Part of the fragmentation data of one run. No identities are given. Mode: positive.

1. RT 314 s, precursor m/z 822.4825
822.4849(100.0)
676.9659(2.7)
386.1699(28.9)
219.1738(54.7)
203.1432(4.5)
184.0734(2.9)
153.9446(2.6)
152.0059(4.6)

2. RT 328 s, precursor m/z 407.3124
407.3121(100.0)
294.1839(5.4)
255.9378(4.5)
218.8233(5.0)
218.2151(5.6)
215.0180(4.7)
149.0461(4.8)
71.9067(4.6)

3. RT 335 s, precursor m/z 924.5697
924.5728(94.1)
757.5718(3.8)
706.3983(21.7)
488.2340(33.9)
384.1519(5.3)
356.1545(5.7)
328.0891(8.1)
269.1329(4.1)
242.0790(7.2)
219.1737(100.0)
203.1430(16.6)
121.0874(3.6)

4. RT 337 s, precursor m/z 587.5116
250.1770(100.0)

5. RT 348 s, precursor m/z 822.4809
822.4803(100.0)
590.7114(5.9)
334.9432(5.6)
307.2369(5.0)
208.0470(24.1)
197.2303(4.6)
184.0728(37.4)
183.0504(5.5)

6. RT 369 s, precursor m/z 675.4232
675.4196(37.5)
186.0772(16.7)
185.0764(29.8)
184.0729(100.0)
124.9996(8.1)
86.0967(13.8)

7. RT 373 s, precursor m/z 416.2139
207.2599(9.4)
207.2370(13.6)
133.0855(3.8)
120.0887(51.2)
119.0855(100.0)

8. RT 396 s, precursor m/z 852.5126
852.5140(49.5)
824.2678(6.0)
733.1292(5.7)
728.4374(5.2)
582.4365(5.8)
527.6867(6.5)
416.1799(8.5)
384.1516(11.8)
328.0887(7.5)
237.2385(6.3)
219.1740(100.0)
206.9995(5.0)
203.1428(8.4)
165.8554(5.1)
117.1211(6.6)
108.1195(5.5)
101.9953(5.5)

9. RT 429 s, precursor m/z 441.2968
441.2959(100.0)
207.0371(31.2)
156.1378(9.0)
154.9338(5.5)
139.0437(5.4)
65.0095(5.8)

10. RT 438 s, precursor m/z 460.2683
431.3684(5.0)
415.2099(17.5)
158.1670(4.3)
135.0800(24.6)
132.9177(4.4)
119.0854(100.0)
99.0311(3.5)
50.0770(3.4)

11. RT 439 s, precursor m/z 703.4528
703.4517(100.0)
690.6572(2.9)
612.6526(3.8)
544.5894(2.6)
358.1021(2.7)
208.0509(12.2)
184.0730(10.1)
66.0065(2.4)

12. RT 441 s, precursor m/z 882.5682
207.9730(13.4)
184.0728(100.0)
124.9996(4.4)
86.0969(15.8)

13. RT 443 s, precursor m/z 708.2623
667.2351(100.0)
651.2026(10.9)
591.0029(4.8)
424.1650(4.8)
206.7897(28.6)
206.7665(14.2)
141.8620(4.3)

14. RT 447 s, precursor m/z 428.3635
428.3634(100.0)
205.1213(4.8)
180.8817(3.5)
165.0905(99.6)
164.0822(39.5)
106.8775(3.7)
85.9119(3.7)
75.0332(4.1)

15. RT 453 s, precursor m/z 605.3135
605.3098(37.0)
575.3013(16.6)
213.8711(3.2)
117.0100(100.0)
74.9997(10.9)

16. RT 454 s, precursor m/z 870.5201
802.5322(36.5)
619.4672(17.8)
437.6898(3.6)
220.9829(3.0)
184.0730(100.0)
146.9818(27.4)
124.9997(6.0)
121.1012(3.1)
86.0968(38.9)
68.9907(3.2)
67.0548(4.5)

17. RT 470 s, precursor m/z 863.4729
863.4757(100.0)
815.8433(5.8)
465.2960(5.3)
252.8247(5.8)
165.0311(10.2)
122.9319(5.4)

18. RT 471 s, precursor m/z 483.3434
483.3426(100.0)
471.5577(6.5)
261.1235(5.8)
97.1083(5.8)
60.0647(5.2)

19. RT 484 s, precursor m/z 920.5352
872.6757(5.9)
852.5505(100.0)
700.4622(6.9)
669.4777(53.4)
404.4036(7.5)
146.9814(50.4)
126.8811(6.5)
89.9853(6.6)
86.0969(35.5)

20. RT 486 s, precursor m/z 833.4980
697.5236(59.8)
638.4507(17.9)
514.4580(57.3)
186.0771(19.8)
185.0760(26.0)
184.0728(100.0)
146.9814(17.4)
124.9995(12.1)
87.0998(5.4)
86.0968(41.5)

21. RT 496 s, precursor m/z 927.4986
723.5395(100.0)
664.4664(25.5)
587.1448(3.6)
540.4734(68.7)
223.0037(3.2)
206.2093(3.5)
177.9663(3.6)
146.9812(19.1)
117.9939(3.2)
86.0969(26.7)
71.0736(3.5)

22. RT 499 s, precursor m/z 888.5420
830.4215(7.6)
752.5097(8.2)
723.5343(10.6)
664.4665(7.3)
644.3019(6.7)
642.4230(100.0)
588.2584(7.2)
575.7817(7.0)
540.4737(11.3)
228.0382(6.4)
210.8640(6.2)
168.9630(14.5)
158.8587(5.9)
124.9371(25.8)
86.0967(14.5)
84.9095(5.2)
63.0295(6.1)

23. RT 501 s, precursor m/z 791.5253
723.5388(99.3)
664.4689(23.2)
540.4736(100.0)
500.4801(5.6)
184.0728(32.8)
146.9813(38.8)
86.0967(55.3)
71.0733(4.9)

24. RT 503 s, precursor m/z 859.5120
723.5389(89.9)
664.4667(17.7)
540.4739(100.0)
184.0724(11.9)
146.9815(30.3)
86.0968(33.6)

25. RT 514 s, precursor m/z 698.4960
681.4697(8.8)
536.4999(3.2)
518.4934(21.8)
264.2679(68.8)
252.2685(10.9)
119.0854(100.0)
91.0544(3.3)
82.0654(3.1)

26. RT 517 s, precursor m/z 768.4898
768.4931(25.7)
709.4171(6.0)
275.8585(3.4)
206.9368(3.5)
184.0728(100.0)
162.9548(6.4)
134.8459(3.2)
124.9993(5.6)
113.9894(3.2)
86.0967(36.2)

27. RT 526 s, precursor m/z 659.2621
659.2655(100.0)
645.7224(3.8)
518.4927(26.9)
500.4813(17.9)
280.2622(4.7)
274.7016(3.7)
262.2524(19.2)
208.0810(4.0)
208.0622(10.3)
162.0094(3.6)
156.9752(3.3)
57.0706(4.0)

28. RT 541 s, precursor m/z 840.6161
782.5692(12.7)
184.0728(100.0)
125.0000(6.0)
86.0968(18.9)

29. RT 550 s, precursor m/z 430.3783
430.3791(100.0)
205.1217(6.8)
165.0905(82.1)
164.0827(37.4)
137.0956(4.5)
136.0887(7.9)

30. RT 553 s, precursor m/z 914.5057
778.5334(100.0)
719.4563(7.8)
595.4702(35.6)
573.4861(13.8)
146.9814(65.4)
95.0857(3.6)
93.0700(3.4)
86.0968(31.5)

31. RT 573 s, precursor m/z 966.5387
934.5420(3.7)
830.5654(100.0)
771.4862(13.7)
652.1500(4.0)
647.4974(34.2)
586.4116(4.3)
532.6989(3.6)
405.1241(3.4)
397.9800(3.2)
361.7791(3.7)
314.6854(3.4)
220.8071(3.9)
182.8281(3.2)
146.9815(67.9)
106.1304(3.1)
95.0862(4.5)
86.0967(29.4)
81.0702(4.3)
69.9064(3.4)

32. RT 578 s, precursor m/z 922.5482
854.5690(100.0)
795.4893(5.8)
711.6160(4.9)
671.4943(49.1)
146.9813(46.2)
86.0967(37.5)

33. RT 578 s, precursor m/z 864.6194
806.5675(12.5)
184.0729(100.0)
125.0000(5.4)
86.0967(19.5)

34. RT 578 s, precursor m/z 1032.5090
896.5275(5.9)
883.8804(3.2)
828.5496(100.0)
828.3851(4.4)
769.4759(3.6)
645.4865(44.9)
526.6757(3.1)
451.0918(3.4)
146.9814(33.5)
86.0967(14.7)

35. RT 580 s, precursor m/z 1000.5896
806.5656(27.4)
184.0729(100.0)
124.9997(8.9)
86.0967(20.9)

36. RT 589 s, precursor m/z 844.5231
844.5215(100.0)
785.4497(57.3)
775.7818(4.3)
619.1810(3.4)
548.3356(3.5)
264.2691(5.3)
184.0728(16.8)
162.9551(36.0)
86.0968(84.8)
71.0735(6.2)

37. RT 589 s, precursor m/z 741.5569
741.5505(72.9)
682.4733(26.3)
600.5029(25.9)
560.6968(5.6)
558.4854(58.4)
185.0761(6.0)
184.0729(100.0)
146.9809(8.2)
124.9996(6.1)
86.0968(56.7)

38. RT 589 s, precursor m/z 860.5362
792.5430(6.3)
718.0014(3.4)
383.6559(3.2)
264.2662(5.0)
186.0787(4.8)
185.0757(15.2)
184.0727(100.0)
146.9806(12.6)
124.9995(6.6)
86.0969(20.9)

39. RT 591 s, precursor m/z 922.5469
854.5655(100.0)
854.3798(3.7)
795.4791(6.8)
671.4977(47.5)
649.5169(5.3)
544.8496(3.3)
520.2104(3.4)
500.7751(3.5)
284.1772(3.8)
146.9814(47.6)
86.0967(32.0)

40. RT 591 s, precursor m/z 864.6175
806.5651(19.8)
486.3217(3.5)
184.0728(100.0)
124.9996(6.3)
86.0966(15.8)

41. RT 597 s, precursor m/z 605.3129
605.3118(84.5)
335.1747(65.6)
297.1231(7.8)
279.1132(100.0)
271.2037(37.9)
225.0657(6.1)
223.0508(72.4)
215.1416(8.4)
165.0305(6.3)
159.0804(8.1)
159.0203(8.9)
147.1162(14.1)
107.9871(6.7)
57.0703(31.7)

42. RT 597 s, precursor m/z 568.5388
434.3806(3.3)
261.1929(3.1)
73.0289(3.7)
59.0610(100.0)

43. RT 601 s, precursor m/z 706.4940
661.4366(36.5)
605.3741(13.5)
549.3102(16.3)
493.2490(14.7)
437.1853(11.7)
381.1266(8.6)
195.0351(3.4)
186.0770(19.3)
185.0766(20.8)
184.0728(100.0)
124.9992(4.0)
86.0967(13.7)
57.0706(4.6)

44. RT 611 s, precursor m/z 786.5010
786.4952(100.0)
743.4554(7.5)
645.4842(44.5)
623.5001(7.3)
206.9805(27.1)
186.0771(18.8)
185.0766(21.9)
184.0728(84.5)
164.0076(67.4)
131.0852(4.7)
120.9660(96.9)
109.1014(5.5)
107.0853(4.1)
95.0856(14.0)
93.0700(4.6)
91.0544(8.8)
86.0966(20.6)
81.0702(6.7)
79.0545(5.4)
71.0858(7.1)
67.0548(15.2)
57.0705(7.3)

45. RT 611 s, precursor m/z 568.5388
445.1168(7.8)
284.0718(6.5)
208.3931(11.5)
208.3724(20.5)
161.5623(5.7)
121.5187(5.8)
116.7092(5.9)
97.6883(5.2)
90.3224(6.6)
77.6373(6.0)
59.0611(100.0)
58.2892(6.3)

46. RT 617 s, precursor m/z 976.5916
782.5661(34.5)
184.0729(100.0)
124.9995(4.1)
86.0968(15.6)

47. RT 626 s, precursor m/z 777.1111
478.3280(5.3)
184.0727(100.0)
124.9991(10.4)
86.0968(24.6)

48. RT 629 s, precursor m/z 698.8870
536.5041(6.0)
518.4911(24.0)
400.6680(3.1)
264.2677(100.0)
252.2681(5.2)
82.0653(3.3)
81.0703(5.6)

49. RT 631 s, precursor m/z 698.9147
536.4996(6.8)
518.4911(26.9)
282.2781(3.8)
264.2678(100.0)
252.2690(16.3)
82.0654(7.6)

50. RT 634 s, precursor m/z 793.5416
725.5539(25.3)
666.4838(7.3)
542.4891(30.3)
186.0772(14.1)
185.0764(23.0)
184.0728(100.0)
146.9812(12.8)
124.9998(9.9)
87.1000(4.9)
86.0968(34.8)
60.0813(3.8)

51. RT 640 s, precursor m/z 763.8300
188.0825(9.0)
187.0803(22.8)
186.0773(64.1)
185.0763(46.6)
184.0729(100.0)
127.0040(3.9)
124.9994(13.3)
87.1000(13.1)
86.0967(34.8)
60.0814(3.9)

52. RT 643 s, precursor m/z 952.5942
758.5710(32.2)
184.0728(100.0)
124.9998(4.3)
86.0965(15.4)

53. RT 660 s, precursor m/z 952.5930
758.5701(26.8)
184.0729(100.0)
124.9998(9.2)
86.0968(13.6)

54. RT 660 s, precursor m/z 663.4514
663.4479(27.6)
607.3925(31.5)
551.3265(30.2)
495.3410(5.7)
495.2647(100.0)
490.5144(3.0)
439.2022(46.2)
383.1389(43.7)
353.9322(3.4)
327.0768(45.4)
310.9488(3.0)
251.0452(3.4)
57.0706(13.4)

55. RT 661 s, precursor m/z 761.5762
761.5764(12.8)
187.0804(3.2)
186.0773(26.6)
185.0763(34.1)
184.0728(100.0)
124.9997(10.7)
87.1000(6.4)
86.0967(20.5)
60.0814(4.7)

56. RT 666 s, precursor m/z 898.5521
830.5630(100.0)
771.4897(4.7)
647.4971(67.6)
625.5165(11.6)
450.9296(3.0)
146.9814(65.5)
100.9566(3.2)
86.0968(43.2)
81.0703(4.5)

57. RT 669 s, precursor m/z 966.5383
830.5656(100.0)
771.4895(9.7)
647.4986(53.9)
625.5155(3.1)
206.9608(13.7)
146.9814(45.5)
86.0968(29.4)
71.0736(3.6)

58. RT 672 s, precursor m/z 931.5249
931.5226(49.8)
654.5545(18.2)
485.1994(4.3)
286.9893(100.0)
268.9821(3.6)
124.9372(4.0)

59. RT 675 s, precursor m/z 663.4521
663.4506(33.1)
607.3896(39.2)
551.3284(30.6)
495.2642(100.0)
439.2015(50.4)
383.1395(38.5)
327.0768(39.6)
251.0455(3.2)
57.0705(11.8)

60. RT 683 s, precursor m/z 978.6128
784.5817(38.3)
184.0728(100.0)
125.0000(9.1)
86.0966(15.8)

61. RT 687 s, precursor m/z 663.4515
663.4514(41.9)
607.3893(49.0)
551.3270(30.8)
495.2646(100.0)
439.2018(55.5)
383.1394(43.3)
327.0770(46.5)
251.0460(3.9)
57.0705(14.0)

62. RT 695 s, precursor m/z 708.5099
708.5044(13.3)
663.4512(86.5)
607.3892(30.1)
551.3270(41.6)
495.2647(100.0)
439.2021(49.3)
383.1390(34.6)
327.0761(26.2)
184.0726(9.6)
57.0704(10.3)

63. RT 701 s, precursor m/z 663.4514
663.4524(40.1)
607.3900(46.6)
551.3259(29.9)
495.2646(100.0)
439.2017(55.4)
383.1396(48.0)
327.0771(49.6)
57.0705(13.5)

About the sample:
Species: Homo sapiens
Acquired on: Q-Exactive HF
Sample: time: before training; treatment: before mindfulness training (control)
Title: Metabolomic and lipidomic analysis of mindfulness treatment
